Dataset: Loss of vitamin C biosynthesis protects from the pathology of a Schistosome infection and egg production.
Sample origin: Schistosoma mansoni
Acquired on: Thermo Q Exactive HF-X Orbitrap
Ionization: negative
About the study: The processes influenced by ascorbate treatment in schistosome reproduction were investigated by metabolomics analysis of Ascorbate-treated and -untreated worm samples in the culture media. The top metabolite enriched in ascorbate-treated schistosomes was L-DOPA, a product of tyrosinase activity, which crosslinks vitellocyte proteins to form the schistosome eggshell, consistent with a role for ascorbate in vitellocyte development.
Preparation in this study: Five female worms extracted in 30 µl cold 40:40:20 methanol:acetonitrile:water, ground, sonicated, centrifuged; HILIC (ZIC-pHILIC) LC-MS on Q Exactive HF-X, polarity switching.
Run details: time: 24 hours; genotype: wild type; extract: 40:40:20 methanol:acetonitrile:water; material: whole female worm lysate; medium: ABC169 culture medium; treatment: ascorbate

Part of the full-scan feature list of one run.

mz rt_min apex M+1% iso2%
173.082 7.23 2.1e5 - -
119.011 7.23 1.5e5 - -
248.974 7.23 1.5e5 - -
119.060 7.23 1.5e5 - -
77.040 7.23 1.2e5 - -
223.904 7.23 1.2e5 - -
215.051 7.23 9.9e4 - -
130.051 7.25 2.2e6 - -
165.022 7.25 6.5e5 - -
140.072 7.25 2.9e5 - -
290.088 7.25 2.1e5 - -
216.971 7.25 1.7e5 - -
188.068 7.25 1.5e5 - -
86.024 7.25 1.4e5 - -
251.918 7.25 1.1e5 - -
116.934 7.25 1.1e5 - -
323.079 7.27 8.5e5 - -
187.098 7.27 7.1e5 - -
165.024 7.27 5.2e5 - -
283.030 7.27 5.1e5 - -
170.997 7.27 3.2e5 - -
322.083 7.27 2.1e5 - -
234.010 7.27 1.9e5 - -
253.915 7.27 1.9e5 - -
125.024 7.27 1.5e5 - -
327.182 7.27 1.4e5 - -
176.056 7.27 9.9e4 - -
318.096 7.29 3.7e5 - -
170.057 7.29 1.7e5 - -
159.103 7.29 1.3e5 - -
165.015 7.30 9.0e5 - -
164.979 7.30 8.7e5 - -
78.959 7.30 5.8e5 - -
99.009 7.30 3.8e5 - -
186.017 7.30 3.4e5 - -
121.004 7.30 2.7e5 - -
287.053 7.30 2.5e5 - -
99.006 7.30 2.5e5 - -
242.009 7.30 1.6e5 - -
118.027 7.30 1.3e5 - -
385.975 7.30 1.3e5 - -
112.017 7.30 1.1e5 - -
88.025 7.32 2.2e6 - -
165.059 7.32 1.0e6 - -
85.030 7.32 4.9e5 - -
180.059 7.32 3.6e5 - -
398.120 7.32 3.0e5 - -
192.067 7.32 2.8e5 - -
77.040 7.32 2.2e5 - -
157.006 7.32 2.0e5 - -
157.051 7.32 2.0e5 - -
165.010 7.32 1.8e5 - -
212.075 7.32 1.6e5 - -
102.064 7.32 1.2e5 - -
298.115 7.34 7.9e5 - -
200.054 7.34 2.7e5 - -
374.076 7.34 2.2e5 - -
89.040 7.34 1.6e5 - -
156.067 7.34 1.5e5 - -
230.052 7.34 1.3e5 - -
191.067 7.36 9.3e5 - -
121.031 7.36 8.3e5 - -
215.039 7.36 4.2e5 - -
165.040 7.36 4.1e5 - -
256.096 7.36 3.8e5 - -
72.993 7.36 3.8e5 - -
197.022 7.36 2.9e5 - -
573.115 7.36 2.4e5 - -
402.165 7.36 2.1e5 - -
306.101 7.36 2.0e5 - -
95.014 7.36 2.0e5 - -
145.051 7.36 1.9e5 - -
345.143 7.38 2.4e6 24 -
101.024 7.38 1.5e6 - -
71.014 7.38 1.4e6 - -
170.044 7.38 1.1e6 - -
143.035 7.38 1.1e6 - -
375.154 7.38 8.4e5 - -
171.006 7.38 6.0e5 - -
152.996 7.38 4.6e5 - -
78.959 7.38 4.5e5 - -
126.017 7.38 4.2e5 - -
72.009 7.38 3.7e5 - -
319.007 7.38 2.8e5 - -
131.071 7.38 1.6e5 - -
136.892 7.38 1.3e5 - -
268.104 7.40 2.3e6 14 -
161.046 7.40 1.2e6 - -
325.125 7.40 6.6e5 - -
215.027 7.40 6.0e5 - -
116.025 7.40 5.4e5 - -
129.056 7.40 5.3e5 - -
225.412 7.40 4.3e5 - -
161.057 7.40 3.2e5 - -
149.045 7.40 3.2e5 - -
114.020 7.40 3.2e5 - -
181.049 7.40 3.0e5 - -
285.271 7.40 2.6e5 - -
176.010 7.40 2.6e5 - -
236.078 7.40 2.3e5 - -
367.112 7.40 2.2e5 - -
162.982 7.40 2.2e5 - -
269.249 7.40 2.0e5 - -
77.817 7.40 1.1e5 - -
139.043 7.42 2.2e6 - -
231.099 7.42 1.3e6 - -
245.043 7.42 1.0e6 - -
134.036 7.42 6.9e5 - -
327.093 7.42 5.4e5 - -
199.070 7.42 3.8e5 - -
112.988 7.42 3.6e5 - -
249.012 7.42 2.5e5 - -
136.863 7.42 2.3e5 - -
118.027 7.42 2.1e5 - -
146.025 7.42 1.9e5 - -
184.062 7.42 1.8e5 - -
144.067 7.42 1.7e5 - -
138.020 7.42 1.7e5 - -
142.999 7.44 1.3e6 - -
363.074 7.44 5.4e5 - -
228.064 7.44 5.3e5 - -
184.028 7.44 4.9e5 - -
131.035 7.44 4.5e5 - -
103.022 7.44 3.3e5 - -
77.040 7.44 3.0e5 - -
300.492 7.44 2.3e5 - -
221.067 7.44 2.2e5 - -
96.009 7.44 2.0e5 - -
109.041 7.44 1.7e5 - -
114.033 7.44 1.7e5 - -
145.999 7.44 1.5e5 - -
77.828 7.44 1.4e5 - -
83.014 7.44 1.4e5 - -
77.885 7.44 1.3e5 - -
369.094 7.46 8.9e5 - -
215.029 7.46 6.1e5 - -
157.087 7.46 3.9e5 - -
320.092 7.46 2.6e5 - -
368.098 7.46 2.4e5 - -
207.051 7.46 2.4e5 - -
227.065 7.46 2.3e5 - -
325.184 7.46 2.1e5 - -
120.035 7.46 1.7e5 - -
136.863 7.47 4.2e5 - -
165.032 7.47 3.2e5 - -
114.936 7.47 3.0e5 - -
165.007 7.47 2.8e5 - -
122.025 7.47 2.3e5 - -
180.067 7.47 1.4e5 - -
77.874 7.47 1.4e5 - -
168.989 7.49 1.2e6 - -
93.035 7.49 5.1e5 - -
218.078 7.49 3.1e5 - -
157.006 7.49 1.6e5 - -
185.082 7.49 1.6e5 - -
736.035 7.49 1.2e5 - -
199.170 7.51 2.8e5 - -
165.027 7.51 2.2e5 - -
248.973 7.51 1.1e5 - -
134.865 7.53 1.2e6 - -
399.144 7.53 5.2e5 - -
116.035 7.53 4.8e5 - -
121.054 7.53 3.8e5 - -
165.026 7.53 3.2e5 - -
363.067 7.53 2.6e5 - -
435.173 7.53 2.5e5 - -
158.989 7.53 2.4e5 - -
132.946 7.53 2.4e5 - -
302.136 7.53 2.2e5 - -
96.976 7.53 1.5e5 - -
118.041 7.53 1.4e5 - -
166.062 7.53 1.3e5 - -
136.892 7.53 1.2e5 - -
74.025 7.55 7.7e5 - -
156.001 7.55 6.1e5 - -
720.061 7.55 3.3e5 - -
348.075 7.55 3.3e5 - -
136.991 7.55 2.4e5 - -
165.034 7.55 2.3e5 - -
195.024 7.55 1.7e5 - -
357.047 7.55 1.6e5 - -
233.021 7.55 1.4e5 - -
89.044 7.57 2.1e6 - -
341.052 7.57 1.5e6 - -
181.058 7.57 1.6e5 - -
87.027 7.57 1.3e5 - -
158.046 7.57 1.2e5 - -
181.090 7.59 1.2e6 - -
94.925 7.59 9.7e5 - -
87.045 7.59 6.1e5 - -
211.002 7.59 4.4e5 - -
188.068 7.59 4.3e5 - -
175.019 7.59 4.0e5 - -
246.057 7.59 3.9e5 - -
175.029 7.59 3.8e5 - -
88.004 7.59 3.6e5 - -
134.895 7.59 3.2e5 - -
218.995 7.59 2.8e5 - -
145.014 7.59 2.6e5 - -
86.025 7.59 2.5e5 - -
330.919 7.59 2.3e5 - -
77.040 7.59 1.5e5 - -
89.044 7.61 1.8e6 - -
142.999 7.61 1.5e6 - -
98.967 7.61 1.3e6 - -
130.957 7.61 1.1e6 - -
203.021 7.61 1.1e6 - -
208.986 7.61 9.6e5 - -
145.030 7.61 6.9e5 - -
278.999 7.61 6.2e5 - -
145.095 7.61 5.5e5 - -
698.079 7.61 5.3e5 - -
132.954 7.61 4.6e5 - -
576.031 7.61 4.4e5 - -
110.899 7.61 4.3e5 - -
284.023 7.61 3.8e5 - -
166.039 7.61 3.8e5 - -
156.005 7.61 3.7e5 - -
210.983 7.61 3.4e5 - -
219.019 7.61 3.1e5 - -
257.240 7.61 2.8e5 - -
145.050 7.61 2.5e5 - -
159.066 7.61 2.0e5 - -
578.028 7.61 1.8e5 - -
700.075 7.61 1.6e5 - -
125.024 7.61 1.3e5 - -
87.009 7.63 2.7e6 - -
347.072 7.63 2.6e6 - -
148.015 7.63 2.5e6 - -
132.868 7.63 2.1e6 - -
215.006 7.63 2.0e6 - -
92.928 7.63 1.3e6 - -
285.019 7.63 1.1e6 - -
145.029 7.63 9.1e5 - -
217.022 7.63 7.2e5 - -
197.808 7.63 7.0e5 - -
208.935 7.63 6.7e5 - -
136.863 7.63 6.3e5 - -
108.902 7.63 5.9e5 - -
134.866 7.63 5.7e5 - -
195.811 7.63 5.3e5 - -
160.842 7.63 4.6e5 - -
199.805 7.63 3.9e5 - -
150.031 7.63 3.8e5 - -
173.009 7.63 3.6e5 - -
258.921 7.63 3.4e5 - -
377.086 7.63 3.1e5 - -
205.018 7.63 2.9e5 - -
342.055 7.63 2.8e5 - -
138.860 7.63 1.9e5 - -
212.999 7.63 1.7e5 - -
278.002 7.63 1.7e5 - -
145.072 7.63 1.6e5 - -
94.991 7.63 1.6e5 - -
404.015 7.63 1.6e5 - -
346.068 7.63 1.3e5 - -
214.003 7.63 1.3e5 - -
179.034 7.63 1.2e5 - -
77.817 7.63 9.6e4 - -
245.115 7.64 1.2e6 - -
165.058 7.64 9.1e5 - -
249.055 7.64 7.5e5 - -
288.120 7.64 6.2e5 - -
146.059 7.64 4.7e5 - -
183.036 7.64 3.7e5 - -
101.072 7.64 2.5e5 - -
241.218 7.64 2.4e5 - -
210.932 7.64 2.0e5 - -
143.108 7.64 1.6e5 - -
155.037 7.64 1.5e5 - -
107.025 7.64 1.3e5 - -
101.061 7.66 2.0e6 - -
130.062 7.66 1.1e6 - -
181.041 7.66 8.7e5 - -
223.988 7.66 7.8e5 - -
202.006 7.66 4.7e5 - -
181.062 7.66 2.7e5 - -
269.249 7.66 1.8e5 - -
171.139 7.66 1.6e5 - -
181.026 7.66 1.4e5 - -
243.039 7.66 1.3e5 - -
157.062 7.66 1.2e5 - -
159.030 7.66 1.1e5 - -
77.873 7.66 1.0e5 - -
80.343 7.66 9.4e4 - -
369.043 7.68 1.6e6 - -
79.957 7.68 6.3e5 - -
125.036 7.68 2.9e5 - -
239.962 7.68 2.5e5 - -
120.035 7.68 1.8e5 - -
333.075 7.68 1.8e5 - -
154.966 7.68 1.8e5 - -
90.045 7.68 1.3e5 - -
88.042 7.70 1.0e6 - -
165.989 7.70 5.1e5 - -
370.087 7.70 2.7e5 - -
145.064 7.72 6.4e5 - -
371.039 7.72 4.6e5 - -
359.043 7.72 3.7e5 - -
127.897 7.72 3.1e5 - -
364.067 7.72 2.9e5 - -
167.044 7.72 2.7e5 - -
232.979 7.72 2.5e5 - -
171.078 7.72 2.3e5 - -
77.040 7.72 1.7e5 - -
146.068 7.72 1.3e5 - -
333.066 7.74 2.0e6 - -
167.026 7.74 7.4e5 - -
355.048 7.74 4.4e5 - -
500.102 7.74 4.3e5 - -
321.131 7.74 3.9e5 - -
156.999 7.74 3.9e5 - -
255.045 7.74 2.4e5 - -
371.022 7.74 1.7e5 - -
111.947 7.74 1.7e5 - -
370.080 7.74 1.5e5 - -
381.085 7.74 1.4e5 - -
168.043 7.76 9.5e5 - -
513.092 7.76 5.6e5 - -
217.083 7.76 5.3e5 - -
149.003 7.76 5.1e5 - -
167.029 7.76 3.4e5 - -
165.040 7.76 2.3e5 - -
346.051 7.76 2.3e5 - -
126.003 7.76 1.8e5 - -
199.134 7.76 1.6e5 - -
89.040 7.76 1.4e5 - -
253.218 7.76 1.1e5 - -
170.985 7.76 1.1e5 - -
89.010 7.76 1.0e5 - -
79.957 7.78 7.4e5 - -
165.016 7.78 7.1e5 21 -
142.999 7.78 3.4e5 - -
173.082 7.78 2.7e5 - -
188.011 7.78 2.3e5 - -
680.129 7.78 2.2e5 - -
106.981 7.78 2.0e5 - -
170.057 7.78 1.8e5 - -
158.989 7.78 1.4e5 - -
996.174 7.78 1.3e5 - -
313.083 7.78 1.2e5 - -
707.091 7.78 1.1e5 - -
829.139 7.80 6.3e5 31 -
473.113 7.80 4.2e5 - -
76.970 7.80 3.1e5 - -
320.092 7.80 2.7e5 - -
248.032 7.80 2.4e5 - -
196.062 7.80 2.4e5 - -
347.053 7.80 2.3e5 - -
146.042 7.80 1.8e5 - -
137.024 7.80 1.7e5 - -
173.958 7.80 1.4e5 - -
357.047 7.80 9.7e4 - -
572.080 7.82 1.9e6 16 -
114.020 7.82 5.6e5 - -
113.036 7.82 5.1e5 - -
115.076 7.82 3.1e5 - -
150.034 7.82 3.0e5 - -
408.012 7.82 2.1e5 - -
335.064 7.82 1.7e5 - -
239.051 7.82 1.7e5 - -
243.099 7.82 1.3e5 - -
73.569 7.82 1.2e5 - -
211.134 7.82 1.0e5 - -
404.113 7.82 1.0e5 - -
112.999 7.83 3.2e5 - -
354.131 7.83 1.9e5 - -
95.980 7.83 1.6e5 - -
116.934 7.83 1.5e5 - -
495.095 7.83 1.4e5 - -
138.020 7.83 1.4e5 - -
187.098 7.83 1.2e5 - -
103.040 7.83 9.3e4 - -
102.056 7.85 2.7e6 5 -
123.902 7.85 2.3e6 - -
231.099 7.85 2.2e6 11 -
272.089 7.85 1.5e6 12 -
230.013 7.85 1.0e6 8 -
125.900 7.85 7.2e5 - -
287.054 7.85 5.3e5 - -
125.899 7.85 5.0e5 - -
307.075 7.85 3.0e5 - -
305.045 7.85 2.6e5 - -
170.997 7.85 2.1e5 - -
248.974 7.85 2.0e5 - -
323.038 7.85 1.8e5 - -
208.935 7.85 1.7e5 - -
424.034 7.85 1.5e5 - -
187.109 7.85 1.4e5 - -
653.140 7.85 1.4e5 - -
578.010 7.85 1.4e5 - -
378.098 7.85 1.3e5 - -
198.954 7.85 1.3e5 - -
143.046 7.85 1.1e5 - -
175.061 7.85 1.1e5 - -
76.520 7.85 9.8e4 - -
128.062 7.85 9.5e4 - -
421.158 7.87 3.3e5 - -
288.066 7.87 2.5e5 - -
562.036 7.87 2.4e5 - -
